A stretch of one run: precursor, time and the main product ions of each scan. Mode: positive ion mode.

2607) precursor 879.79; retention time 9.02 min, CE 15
BEGIN PEAKS
70.63[35%]
84.08[27%]
108.11[43%]
110.07[24%]
111.05[100%]
129.10[25%]
136.07[41%]
183.15[26%]
675.83[44%]
689.77[55%]
722.66[32%]
726.84[35%]
727.86[28%]
732.92[27%]
734.15[25%]
795.87[35%]
809.40[25%]
814.33[76%]
820.70[25%]
824.23[58%]
833.85[27%]
835.48[28%]
855.35[57%]
859.67[68%]
860.30[26%]
869.07[27%]
873.79[57%]
879.68[39%]
END PEAKS

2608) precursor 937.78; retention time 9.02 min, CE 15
BEGIN PEAKS
688.35[47%]
810.67[37%]
817.26[37%]
817.43[36%]
837.36[56%]
844.33[60%]
852.17[56%]
861.87[54%]
862.44[51%]
881.54[100%]
888.21[42%]
904.12[39%]
906.27[44%]
912.73[58%]
919.27[60%]
919.86[35%]
920.35[39%]
921.72[38%]
925.72[75%]
928.94[84%]
931.60[42%]
935.85[37%]
937.40[60%]
937.70[52%]
937.79[37%]
937.86[38%]
937.97[51%]
938.11[46%]
END PEAKS

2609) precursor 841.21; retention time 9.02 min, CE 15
BEGIN PEAKS
70.06[56%]
84.08[43%]
86.10[36%]
120.08[72%]
129.10[100%]
136.07[63%]
160.78[37%]
685.76[44%]
690.30[39%]
701.14[38%]
706.23[40%]
788.92[33%]
791.15[33%]
799.93[44%]
810.34[40%]
811.43[39%]
814.67[57%]
816.68[67%]
822.65[39%]
824.49[50%]
829.94[34%]
830.38[71%]
838.11[45%]
839.25[38%]
839.37[34%]
839.54[49%]
841.20[36%]
841.42[48%]
END PEAKS

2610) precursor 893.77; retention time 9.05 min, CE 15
BEGIN PEAKS
86.10[31%]
120.08[26%]
129.10[30%]
562.85[21%]
732.56[23%]
748.02[26%]
788.24[27%]
793.81[25%]
824.49[20%]
838.93[24%]
848.54[25%]
848.70[22%]
866.03[30%]
870.51[21%]
878.77[34%]
878.91[30%]
887.66[40%]
890.22[25%]
890.28[22%]
890.50[35%]
890.73[21%]
891.56[25%]
891.96[46%]
893.72[22%]
893.77[44%]
893.84[26%]
893.87[34%]
894.02[100%]
END PEAKS

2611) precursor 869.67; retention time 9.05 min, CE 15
BEGIN PEAKS
84.04[56%]
84.08[54%]
120.08[58%]
129.10[50%]
694.80[70%]
754.36[59%]
755.38[53%]
761.24[52%]
776.02[64%]
777.83[78%]
779.39[47%]
788.58[66%]
791.45[100%]
795.31[59%]
796.55[91%]
805.77[48%]
808.43[52%]
821.75[54%]
824.28[48%]
832.89[66%]
845.79[60%]
850.50[61%]
852.89[44%]
856.38[59%]
856.88[45%]
861.60[63%]
869.69[60%]
869.74[67%]
END PEAKS

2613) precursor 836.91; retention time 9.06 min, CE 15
BEGIN PEAKS
50.22[76%]
52.70[73%]
54.61[72%]
55.34[75%]
55.66[55%]
55.73[91%]
68.59[91%]
70.27[84%]
78.33[66%]
81.99[56%]
83.63[51%]
89.29[96%]
90.23[91%]
97.13[71%]
104.59[96%]
106.99[69%]
109.31[63%]
116.46[96%]
120.08[51%]
145.23[54%]
405.90[46%]
769.14[93%]
793.22[59%]
818.42[85%]
820.30[45%]
827.37[100%]
828.26[50%]
829.06[44%]
END PEAKS

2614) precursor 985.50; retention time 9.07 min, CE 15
BEGIN PEAKS
132.44[38%]
228.53[60%]
697.97[47%]
889.97[59%]
906.73[35%]
909.92[33%]
911.45[39%]
934.05[70%]
934.30[41%]
937.51[65%]
938.00[83%]
947.41[40%]
962.12[61%]
969.69[50%]
970.49[34%]
971.39[70%]
972.99[45%]
973.53[48%]
973.63[100%]
976.81[35%]
977.37[55%]
980.97[32%]
981.70[34%]
983.32[38%]
983.52[39%]
985.12[36%]
985.16[60%]
985.60[70%]
END PEAKS

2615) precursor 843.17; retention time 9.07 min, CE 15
BEGIN PEAKS
70.07[38%]
84.08[36%]
120.08[57%]
129.10[100%]
593.20[52%]
687.05[42%]
694.70[53%]
745.30[52%]
751.44[36%]
789.40[34%]
790.44[61%]
795.47[40%]
796.13[49%]
800.86[41%]
802.45[93%]
808.21[81%]
812.13[37%]
812.35[38%]
819.41[38%]
820.95[64%]
824.56[51%]
830.80[68%]
833.70[34%]
835.47[44%]
839.69[34%]
840.71[45%]
841.43[57%]
842.78[46%]
END PEAKS

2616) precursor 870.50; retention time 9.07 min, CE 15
BEGIN PEAKS
120.08[53%]
129.10[43%]
414.16[57%]
769.46[46%]
771.24[49%]
799.39[35%]
799.64[82%]
806.23[37%]
813.95[34%]
819.30[34%]
820.39[42%]
828.07[74%]
829.95[36%]
837.94[59%]
842.00[41%]
844.84[41%]
846.32[39%]
852.55[68%]
854.07[52%]
857.07[100%]
858.37[38%]
863.08[62%]
863.34[97%]
865.14[34%]
865.87[41%]
866.69[61%]
868.31[50%]
870.32[51%]
END PEAKS

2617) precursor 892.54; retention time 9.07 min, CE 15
BEGIN PEAKS
84.08[63%]
86.10[69%]
110.07[41%]
129.10[100%]
166.85[51%]
400.00[66%]
766.45[43%]
777.86[55%]
828.63[54%]
836.65[41%]
842.26[46%]
845.20[56%]
853.86[51%]
865.65[66%]
876.20[47%]
878.16[48%]
883.24[55%]
885.88[59%]
889.48[55%]
890.08[56%]
890.45[52%]
890.65[50%]
890.78[69%]
892.15[67%]
892.17[55%]
892.34[57%]
892.72[76%]
892.84[73%]
END PEAKS

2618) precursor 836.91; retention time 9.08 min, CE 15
BEGIN PEAKS
84.08[49%]
120.08[79%]
125.97[86%]
136.07[80%]
668.20[85%]
696.27[98%]
711.44[86%]
715.68[49%]
741.22[48%]
748.92[57%]
753.67[48%]
771.40[69%]
778.36[48%]
781.17[52%]
784.70[100%]
792.41[48%]
794.26[76%]
805.08[59%]
809.69[62%]
810.22[78%]
812.64[55%]
820.07[73%]
821.13[91%]
828.10[54%]
829.90[52%]
830.21[53%]
835.17[68%]
837.09[49%]
END PEAKS

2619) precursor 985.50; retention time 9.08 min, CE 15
BEGIN PEAKS
70.06[55%]
129.10[62%]
136.07[66%]
762.49[73%]
779.03[82%]
799.63[58%]
809.31[56%]
845.04[62%]
873.76[58%]
881.52[80%]
894.48[100%]
898.56[97%]
898.74[57%]
925.06[64%]
925.48[78%]
937.54[54%]
948.46[58%]
959.36[65%]
964.52[80%]
972.51[88%]
973.02[78%]
978.46[74%]
982.24[54%]
982.92[90%]
983.32[83%]
983.59[70%]
985.65[65%]
985.84[77%]
END PEAKS

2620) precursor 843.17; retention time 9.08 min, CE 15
BEGIN PEAKS
84.04[53%]
84.08[49%]
86.10[100%]
120.08[45%]
127.56[46%]
129.10[89%]
707.44[70%]
736.09[100%]
749.76[69%]
772.88[89%]
796.23[42%]
797.36[69%]
799.42[54%]
801.37[45%]
803.96[53%]
804.40[68%]
805.77[44%]
815.05[65%]
817.93[69%]
824.90[62%]
825.00[69%]
825.92[56%]
829.74[62%]
834.64[65%]
837.44[42%]
838.53[55%]
838.74[59%]
843.11[44%]
END PEAKS

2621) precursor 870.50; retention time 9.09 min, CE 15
BEGIN PEAKS
64.26[99%]
84.08[53%]
120.08[44%]
129.10[52%]
136.07[35%]
710.05[75%]
764.73[38%]
764.76[42%]
779.21[35%]
794.88[74%]
800.53[39%]
811.13[40%]
811.51[41%]
821.41[38%]
822.83[37%]
828.82[100%]
830.34[59%]
830.60[53%]
830.86[34%]
839.99[43%]
852.01[42%]
854.08[40%]
856.84[43%]
857.77[41%]
861.14[52%]
862.80[46%]
864.26[56%]
864.89[39%]
END PEAKS

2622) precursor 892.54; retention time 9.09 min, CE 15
BEGIN PEAKS
84.08[49%]
120.08[43%]
129.10[62%]
738.41[28%]
787.06[29%]
787.62[36%]
792.26[100%]
796.44[45%]
798.80[39%]
807.72[29%]
818.62[38%]
821.82[53%]
839.81[38%]
840.05[44%]
841.83[41%]
848.88[29%]
856.96[42%]
861.43[44%]
863.44[29%]
873.25[31%]
879.06[55%]
879.36[28%]
881.83[44%]
886.21[35%]
887.63[59%]
889.59[28%]
892.31[38%]
892.48[30%]
END PEAKS

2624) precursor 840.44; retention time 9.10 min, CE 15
BEGIN PEAKS
50.30[48%]
58.09[48%]
62.13[53%]
63.62[55%]
64.87[60%]
68.89[55%]
71.18[51%]
73.92[51%]
76.20[79%]
77.99[61%]
78.11[76%]
86.10[54%]
89.73[60%]
96.72[74%]
126.98[51%]
436.33[48%]
711.89[86%]
720.73[71%]
737.73[74%]
744.86[48%]
777.47[89%]
779.04[56%]
787.68[58%]
791.00[100%]
797.02[56%]
818.29[92%]
822.42[52%]
829.50[69%]
END PEAKS

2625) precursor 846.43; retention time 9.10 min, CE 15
BEGIN PEAKS
70.06[60%]
84.08[73%]
129.10[100%]
136.07[69%]
166.92[92%]
649.44[54%]
713.07[54%]
734.08[57%]
753.96[96%]
761.85[49%]
770.68[96%]
775.32[49%]
777.08[50%]
783.70[59%]
786.77[100%]
792.51[49%]
801.30[78%]
808.50[69%]
817.41[56%]
822.27[60%]
822.74[75%]
825.88[60%]
827.82[60%]
836.64[72%]
836.97[48%]
839.96[61%]
840.06[55%]
843.20[55%]
END PEAKS

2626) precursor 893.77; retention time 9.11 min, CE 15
BEGIN PEAKS
86.10[64%]
120.08[55%]
121.99[54%]
129.10[44%]
132.37[69%]
717.92[38%]
738.92[40%]
749.60[39%]
804.18[61%]
805.56[46%]
833.73[62%]
855.01[68%]
862.92[54%]
867.81[39%]
874.62[43%]
878.07[51%]
879.01[57%]
879.36[58%]
880.90[51%]
883.02[44%]
887.11[43%]
891.16[76%]
891.58[39%]
891.77[39%]
893.64[50%]
894.03[100%]
894.08[83%]
894.16[57%]
END PEAKS

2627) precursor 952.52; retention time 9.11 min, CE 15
BEGIN PEAKS
86.10[42%]
120.08[41%]
129.10[40%]
730.56[52%]
763.31[45%]
816.25[41%]
832.65[43%]
834.84[50%]
866.05[47%]
866.80[59%]
869.08[91%]
878.10[43%]
880.27[41%]
909.82[58%]
917.98[63%]
923.33[46%]
923.97[42%]
933.44[92%]
938.98[100%]
941.18[90%]
942.24[50%]
949.44[47%]
949.48[45%]
952.15[78%]
952.22[52%]
952.36[46%]
952.50[53%]
952.56[70%]
END PEAKS

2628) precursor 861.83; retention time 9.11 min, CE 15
BEGIN PEAKS
84.04[48%]
84.08[41%]
86.10[70%]
120.08[64%]
129.10[42%]
136.07[35%]
656.65[43%]
744.09[35%]
773.53[40%]
782.40[40%]
788.30[50%]
796.37[38%]
797.83[71%]
802.20[64%]
808.78[38%]
809.91[44%]
811.16[41%]
818.50[46%]
819.83[42%]
824.81[45%]
825.25[35%]
828.88[59%]
845.28[60%]
856.66[39%]
857.54[43%]
860.06[100%]
861.93[53%]
862.21[64%]
END PEAKS

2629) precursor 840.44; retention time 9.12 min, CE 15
BEGIN PEAKS
84.08[43%]
86.10[100%]
120.08[99%]
129.10[83%]
199.07[38%]
550.34[39%]
574.86[40%]
631.40[37%]
708.63[46%]
718.38[41%]
719.91[49%]
734.78[42%]
744.28[54%]
755.00[39%]
770.39[37%]
806.62[91%]
808.09[40%]
810.38[67%]
811.98[66%]
822.04[42%]
824.99[38%]
829.96[61%]
831.36[95%]
832.19[78%]
832.60[57%]
835.24[39%]
835.78[62%]
836.70[58%]
END PEAKS

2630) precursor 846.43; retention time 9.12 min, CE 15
BEGIN PEAKS
84.08[30%]
120.08[43%]
136.07[24%]
159.09[26%]
207.07[53%]
697.18[25%]
728.27[26%]
732.86[32%]
746.82[34%]
765.47[25%]
769.70[22%]
792.14[35%]
800.72[20%]
806.53[38%]
820.83[23%]
823.90[30%]
835.36[51%]
836.06[32%]
836.90[27%]
837.16[38%]
839.67[20%]
841.40[29%]
842.52[27%]
842.71[30%]
844.37[21%]
844.53[52%]
844.66[100%]
846.13[28%]
END PEAKS

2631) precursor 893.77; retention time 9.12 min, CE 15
BEGIN PEAKS
84.08[41%]
86.10[53%]
120.08[73%]
129.10[42%]
764.76[64%]
801.12[40%]
804.33[55%]
805.29[66%]
840.83[45%]
848.80[61%]
855.93[53%]
864.45[53%]
866.62[71%]
870.50[45%]
873.92[58%]
882.96[61%]
883.39[38%]
889.39[97%]
889.73[50%]
890.87[48%]
891.77[41%]
891.89[40%]
893.39[52%]
893.51[100%]
893.71[39%]
894.01[49%]
894.03[43%]
894.05[43%]
END PEAKS

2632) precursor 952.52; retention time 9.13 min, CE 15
BEGIN PEAKS
83.30[83%]
86.10[42%]
120.08[39%]
733.99[36%]
812.30[40%]
844.22[33%]
867.06[32%]
900.21[51%]
911.24[33%]
914.08[35%]
914.40[42%]
923.41[66%]
923.96[81%]
927.17[51%]
933.00[33%]
933.50[38%]
933.76[35%]
938.35[35%]
940.04[100%]
940.83[41%]
942.08[36%]
944.80[35%]
945.51[41%]
946.23[33%]
949.84[57%]
950.86[60%]
952.44[44%]
952.52[61%]
END PEAKS

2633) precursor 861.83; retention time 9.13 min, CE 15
BEGIN PEAKS
84.08[34%]
129.10[39%]
757.02[32%]
757.30[36%]
778.39[36%]
791.31[25%]
795.49[36%]
795.67[24%]
797.18[28%]
797.22[25%]
802.17[60%]
828.88[60%]
829.51[100%]
833.16[29%]
835.25[25%]
837.94[32%]
838.14[36%]
838.80[74%]
841.32[57%]
844.99[42%]
845.95[24%]
848.03[29%]
850.05[43%]
857.86[45%]
859.91[35%]
861.63[30%]
861.70[27%]
861.91[91%]
END PEAKS

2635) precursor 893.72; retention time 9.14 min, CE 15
BEGIN PEAKS
52.67[63%]
57.30[56%]
58.54[39%]
61.52[43%]
63.54[41%]
66.21[54%]
79.92[56%]
91.25[56%]
91.94[46%]
96.45[45%]
105.55[51%]
129.10[49%]
142.56[69%]
745.67[50%]
834.31[44%]
842.48[48%]
858.22[45%]
862.76[56%]
866.59[51%]
866.64[66%]
873.40[40%]
877.75[42%]
878.71[58%]
886.11[70%]
886.30[55%]
893.76[61%]
893.80[45%]
893.84[100%]
END PEAKS

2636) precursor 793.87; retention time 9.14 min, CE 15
BEGIN PEAKS
84.04[27%]
84.08[63%]
86.10[81%]
110.07[55%]
120.08[45%]
129.10[100%]
130.07[27%]
136.08[58%]
574.86[27%]
631.40[33%]
691.85[37%]
717.42[39%]
728.29[37%]
729.28[38%]
736.10[28%]
751.58[27%]
752.27[27%]
755.62[54%]
764.67[59%]
770.30[28%]
770.54[51%]
777.70[34%]
780.96[39%]
783.73[40%]
791.99[35%]
793.62[36%]
793.64[50%]
793.69[35%]
END PEAKS

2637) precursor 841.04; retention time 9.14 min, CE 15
BEGIN PEAKS
84.08[33%]
86.10[29%]
120.08[36%]
129.10[81%]
136.07[36%]
717.42[32%]
743.74[24%]
761.53[27%]
766.45[31%]
776.21[36%]
801.98[30%]
806.32[35%]
808.88[75%]
812.67[24%]
824.50[32%]
828.90[29%]
834.54[23%]
838.10[25%]
839.27[37%]
839.33[25%]
839.50[28%]
840.73[100%]
840.77[28%]
840.80[25%]
840.97[25%]
841.25[26%]
841.33[45%]
841.38[24%]
END PEAKS

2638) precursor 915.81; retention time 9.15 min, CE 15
BEGIN PEAKS
70.06[42%]
129.10[39%]
136.08[41%]
731.91[49%]
776.41[35%]
815.89[53%]
827.14[36%]
829.36[44%]
831.36[37%]
835.29[61%]
838.47[38%]
851.93[35%]
857.43[47%]
863.60[37%]
878.45[45%]
882.05[38%]
885.26[99%]
886.35[49%]
897.26[44%]
900.68[100%]
900.89[47%]
903.53[39%]
907.24[37%]
911.93[37%]
914.19[37%]
915.44[43%]
916.11[35%]
916.20[65%]
END PEAKS

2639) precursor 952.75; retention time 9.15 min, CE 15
BEGIN PEAKS
86.10[42%]
110.85[84%]
123.12[49%]
156.82[56%]
823.75[32%]
828.06[33%]
871.82[41%]
890.26[57%]
895.51[48%]
901.13[48%]
917.17[32%]
917.55[44%]
917.70[32%]
918.58[43%]
920.19[40%]
922.29[50%]
928.80[64%]
936.14[38%]
938.84[69%]
942.15[62%]
944.08[40%]
950.67[42%]
950.81[33%]
952.54[41%]
952.76[88%]
952.81[32%]
952.86[35%]
952.89[100%]
END PEAKS

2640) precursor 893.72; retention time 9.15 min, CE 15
BEGIN PEAKS
84.08[29%]
90.82[65%]
129.10[45%]
719.14[28%]
783.16[29%]
783.44[29%]
817.32[31%]
818.48[37%]
833.24[28%]
841.80[32%]
844.68[40%]
854.72[31%]
859.25[28%]
864.85[31%]
867.60[39%]
868.63[28%]
874.75[28%]
880.86[33%]
882.26[33%]
885.91[32%]
888.29[29%]
890.06[51%]
890.20[35%]
891.04[40%]
891.46[27%]
891.48[38%]
893.64[54%]
894.09[100%]
END PEAKS

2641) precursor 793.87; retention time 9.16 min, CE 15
BEGIN PEAKS
70.07[49%]
86.09[68%]
110.07[78%]
120.08[56%]
129.10[98%]
136.08[62%]
217.08[53%]
220.12[44%]
621.69[43%]
664.46[41%]
678.37[46%]
699.39[64%]
717.93[69%]
723.45[54%]
737.28[58%]
745.41[69%]
751.11[49%]
769.02[49%]
774.40[83%]
775.99[50%]
778.62[58%]
780.62[42%]
780.80[41%]
782.86[100%]
783.40[60%]
785.11[48%]
785.56[56%]
790.79[55%]
END PEAKS

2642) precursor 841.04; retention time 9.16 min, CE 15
BEGIN PEAKS
84.08[73%]
86.10[56%]
129.10[57%]
136.07[56%]
245.87[99%]
677.90[48%]
721.85[70%]
753.21[49%]
774.65[43%]
785.71[46%]
788.20[47%]
803.57[38%]
811.70[80%]
817.59[57%]
821.77[68%]
822.35[38%]
823.01[44%]
823.66[52%]
824.15[49%]
826.34[63%]
828.62[40%]
828.90[43%]
836.11[65%]
839.08[58%]
839.16[65%]
839.18[50%]
839.48[100%]
841.15[49%]
END PEAKS

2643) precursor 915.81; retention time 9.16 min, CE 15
BEGIN PEAKS
130.06[33%]
412.41[69%]
736.53[54%]
757.89[29%]
781.53[55%]
796.85[34%]
809.19[30%]
825.68[49%]
831.41[37%]
841.06[54%]
841.47[33%]
843.48[28%]
860.50[37%]
863.75[31%]
866.30[31%]
868.92[87%]
869.28[37%]
872.06[31%]
882.68[100%]
888.45[32%]
892.00[60%]
893.26[50%]
897.43[42%]
904.37[47%]
905.38[33%]
906.80[31%]
907.67[46%]
911.16[31%]
END PEAKS

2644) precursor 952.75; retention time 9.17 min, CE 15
BEGIN PEAKS
120.08[46%]
129.10[42%]
717.43[43%]
786.01[49%]
809.58[41%]
828.31[42%]
830.33[53%]
831.81[48%]
847.67[76%]
861.03[82%]
861.16[44%]
888.16[98%]
900.36[42%]
908.77[49%]
917.99[76%]
929.31[71%]
931.56[47%]
935.90[42%]
937.11[54%]
941.16[61%]
945.48[78%]
945.84[81%]
948.43[97%]
948.71[43%]
950.21[100%]
952.49[89%]
953.02[42%]
953.13[82%]
END PEAKS

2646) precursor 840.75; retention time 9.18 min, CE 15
BEGIN PEAKS
58.11[82%]
58.38[60%]
63.07[80%]
63.61[53%]
64.80[72%]
66.72[55%]
71.34[78%]
74.49[56%]
84.05[58%]
88.41[85%]
103.63[70%]
119.75[67%]
129.10[65%]
149.85[71%]
209.21[61%]
751.84[98%]
766.87[67%]
790.26[79%]
803.04[80%]
804.73[55%]
809.17[100%]
813.19[83%]
818.95[92%]
822.72[84%]
826.21[98%]
827.62[84%]
838.08[70%]
838.61[56%]
END PEAKS

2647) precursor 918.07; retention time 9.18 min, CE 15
BEGIN PEAKS
81.15[100%]
84.08[34%]
86.10[34%]
132.99[67%]
723.04[31%]
797.32[31%]
803.47[37%]
813.20[49%]
826.48[41%]
837.16[41%]
858.87[41%]
867.81[35%]
877.31[60%]
886.17[35%]
886.41[41%]
889.02[34%]
896.02[44%]
897.14[32%]
897.65[39%]
903.96[36%]
904.54[36%]
915.48[36%]
915.76[31%]
916.31[34%]
916.36[59%]
917.99[35%]
918.22[67%]
918.46[83%]
END PEAKS

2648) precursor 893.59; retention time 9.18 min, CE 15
BEGIN PEAKS
62.17[66%]
64.75[52%]
70.07[55%]
84.08[71%]
120.08[79%]
129.10[63%]
136.07[65%]
717.93[53%]
779.62[53%]
794.93[78%]
798.99[52%]
812.02[53%]
847.22[53%]
861.40[64%]
861.86[61%]
863.53[77%]
863.60[50%]
879.55[58%]
880.54[80%]
886.32[66%]
890.01[64%]
890.45[79%]
892.05[56%]
893.66[92%]
893.71[64%]
893.77[96%]
893.86[65%]
893.90[100%]
END PEAKS

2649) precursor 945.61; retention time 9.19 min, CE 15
BEGIN PEAKS
257.59[72%]
297.13[62%]
606.58[55%]
696.85[62%]
701.92[35%]
769.60[35%]
853.26[40%]
854.44[37%]
869.41[33%]
874.76[33%]
875.37[34%]
892.59[43%]
894.52[64%]
898.51[42%]
909.45[64%]
913.05[34%]
917.64[34%]
917.84[40%]
920.90[53%]
921.36[40%]
923.16[100%]
929.61[47%]
933.66[34%]
934.42[37%]
937.39[47%]
943.34[35%]
945.54[98%]
945.64[37%]
END PEAKS

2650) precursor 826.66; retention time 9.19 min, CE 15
BEGIN PEAKS
110.98[48%]
120.08[66%]
126.34[90%]
129.10[60%]
136.07[44%]
305.63[100%]
604.80[36%]
605.04[34%]
610.34[35%]
637.45[39%]
659.51[43%]
670.23[34%]
699.50[38%]
735.90[37%]
753.71[33%]
757.48[41%]
759.58[73%]
789.35[37%]
790.11[57%]
791.86[38%]
800.25[53%]
803.40[34%]
809.13[53%]
810.39[42%]
818.82[36%]
821.10[45%]
821.94[34%]
822.06[54%]
END PEAKS

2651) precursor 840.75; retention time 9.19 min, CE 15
BEGIN PEAKS
70.06[59%]
120.08[85%]
129.10[100%]
136.07[91%]
596.22[41%]
605.26[36%]
625.50[48%]
701.88[53%]
718.42[34%]
734.88[70%]
765.46[65%]
783.10[70%]
800.46[48%]
801.34[50%]
810.51[37%]
814.05[70%]
817.73[58%]
821.84[66%]
824.49[37%]
826.77[36%]
829.23[48%]
831.50[42%]
832.97[54%]
837.83[49%]
840.62[57%]
840.81[43%]
840.84[34%]
841.06[71%]
END PEAKS

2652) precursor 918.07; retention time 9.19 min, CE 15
BEGIN PEAKS
714.01[30%]
769.19[34%]
776.20[32%]
791.46[35%]
800.28[31%]
804.68[41%]
813.87[26%]
839.32[30%]
843.17[38%]
856.74[31%]
857.76[33%]
861.14[37%]
863.45[27%]
866.86[29%]
872.24[47%]
873.90[27%]
884.80[31%]
886.64[35%]
891.52[28%]
892.34[53%]
895.26[47%]
905.27[50%]
909.77[51%]
912.33[46%]
915.21[34%]
917.78[100%]
917.86[38%]
918.09[27%]
END PEAKS

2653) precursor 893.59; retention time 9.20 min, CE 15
BEGIN PEAKS
70.06[60%]
84.08[45%]
86.10[43%]
120.08[40%]
129.10[90%]
136.08[43%]
372.72[48%]
706.97[41%]
717.43[42%]
824.48[46%]
824.99[50%]
831.58[54%]
841.17[57%]
845.22[41%]
850.46[45%]
859.88[57%]
864.39[64%]
866.98[47%]
877.59[64%]
879.61[48%]
890.01[39%]
891.23[67%]
891.47[41%]
891.98[55%]
893.41[83%]
893.60[53%]
893.83[100%]
893.97[41%]
END PEAKS

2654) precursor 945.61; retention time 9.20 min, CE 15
BEGIN PEAKS
86.10[46%]
120.08[50%]
129.10[65%]
755.42[76%]
790.25[56%]
802.97[51%]
811.66[50%]
833.48[96%]
867.45[45%]
881.48[65%]
886.04[54%]
899.99[60%]
901.26[43%]
914.46[81%]
926.50[44%]
927.07[47%]
931.98[69%]
933.47[44%]
935.97[100%]
936.07[45%]
937.53[89%]
939.42[50%]
939.47[55%]
939.70[45%]
940.32[71%]
942.50[69%]
945.32[55%]
945.41[45%]
END PEAKS

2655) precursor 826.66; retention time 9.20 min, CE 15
BEGIN PEAKS
84.08[52%]
86.10[79%]
120.08[87%]
129.10[100%]
136.07[43%]
492.93[50%]
586.71[53%]
621.89[71%]
640.40[57%]
664.47[41%]
677.61[58%]
691.54[45%]
705.02[48%]
727.11[69%]
727.85[69%]
743.70[61%]
748.05[39%]
753.13[40%]
759.07[40%]
760.45[48%]
776.15[39%]
779.89[43%]
810.32[45%]
812.99[78%]
814.05[92%]
824.18[41%]
824.26[72%]
826.33[42%]
END PEAKS

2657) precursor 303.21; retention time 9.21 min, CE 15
BEGIN PEAKS
53.44[40%]
53.74[54%]
53.87[44%]
54.06[50%]
54.83[38%]
55.37[40%]
56.06[38%]
58.07[39%]
59.93[36%]
61.21[44%]
62.25[57%]
68.27[39%]
69.52[51%]
70.42[38%]
92.23[49%]
102.04[85%]
104.46[53%]
110.69[57%]
117.92[35%]
119.64[43%]
131.06[66%]
132.05[42%]
132.38[35%]
138.95[39%]
149.07[96%]
155.14[40%]
185.39[68%]
226.18[100%]
END PEAKS

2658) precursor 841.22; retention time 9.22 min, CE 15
BEGIN PEAKS
70.06[43%]
84.08[56%]
86.10[65%]
120.08[82%]
129.10[67%]
136.07[42%]
631.39[44%]
678.01[39%]
717.42[86%]
726.90[59%]
737.23[42%]
751.00[42%]
756.37[57%]
762.01[66%]
767.06[56%]
781.70[64%]
785.23[36%]
824.48[38%]
824.67[72%]
825.49[40%]
828.90[44%]
830.13[53%]
830.33[59%]
830.94[79%]
836.98[63%]
839.05[39%]
841.11[39%]
841.38[100%]
END PEAKS

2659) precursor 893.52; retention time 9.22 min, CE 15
BEGIN PEAKS
95.92[42%]
129.10[31%]
340.00[56%]
717.42[36%]
764.57[41%]
777.17[35%]
784.37[37%]
794.08[34%]
797.80[48%]
804.06[57%]
817.65[38%]
819.35[29%]
819.78[49%]
824.99[33%]
852.33[51%]
854.56[54%]
859.08[35%]
877.73[41%]
881.96[42%]
882.97[41%]
883.41[37%]
890.39[36%]
891.78[57%]
891.90[57%]
893.49[32%]
893.72[100%]
893.80[32%]
893.84[47%]
END PEAKS

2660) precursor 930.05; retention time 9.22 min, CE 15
BEGIN PEAKS
175.85[100%]
639.92[47%]
774.04[42%]
802.94[44%]
806.17[42%]
813.74[60%]
820.18[47%]
839.82[46%]
841.52[46%]
847.73[64%]
853.75[59%]
858.38[42%]
863.54[44%]
876.69[58%]
882.81[51%]
890.36[49%]
892.48[53%]
899.80[48%]
901.25[56%]
901.83[52%]
906.47[50%]
908.99[44%]
915.42[46%]
918.09[53%]
922.77[61%]
922.81[69%]
928.22[92%]
930.16[68%]
END PEAKS

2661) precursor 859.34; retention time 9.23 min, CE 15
BEGIN PEAKS
70.07[46%]
84.08[42%]
86.10[100%]
120.08[46%]
129.94[77%]
136.07[45%]
711.98[47%]
712.89[31%]
727.07[50%]
734.88[38%]
754.65[32%]
787.51[84%]
790.82[32%]
796.28[39%]
798.48[96%]
802.47[79%]
812.44[34%]
820.95[49%]
822.47[34%]
828.23[56%]
838.58[51%]
840.95[34%]
851.60[48%]
855.44[34%]
857.06[55%]
857.12[45%]
857.29[32%]
859.72[64%]
END PEAKS

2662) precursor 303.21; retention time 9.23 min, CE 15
BEGIN PEAKS
61.01[6%]
67.05[6%]
71.08[14%]
72.04[21%]
78.04[12%]
81.07[13%]
84.15[30%]
85.10[17%]
95.08[33%]
102.04[88%]
103.02[8%]
103.04[4%]
114.04[21%]
120.05[6%]
131.06[28%]
132.05[28%]
132.07[5%]
137.13[7%]
149.07[100%]
150.08[8%]
155.14[33%]
172.17[13%]
173.17[7%]
184.17[20%]
198.18[7%]
215.14[7%]
226.18[80%]
227.18[12%]
END PEAKS

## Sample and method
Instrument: Waters SYNAPT G2-S
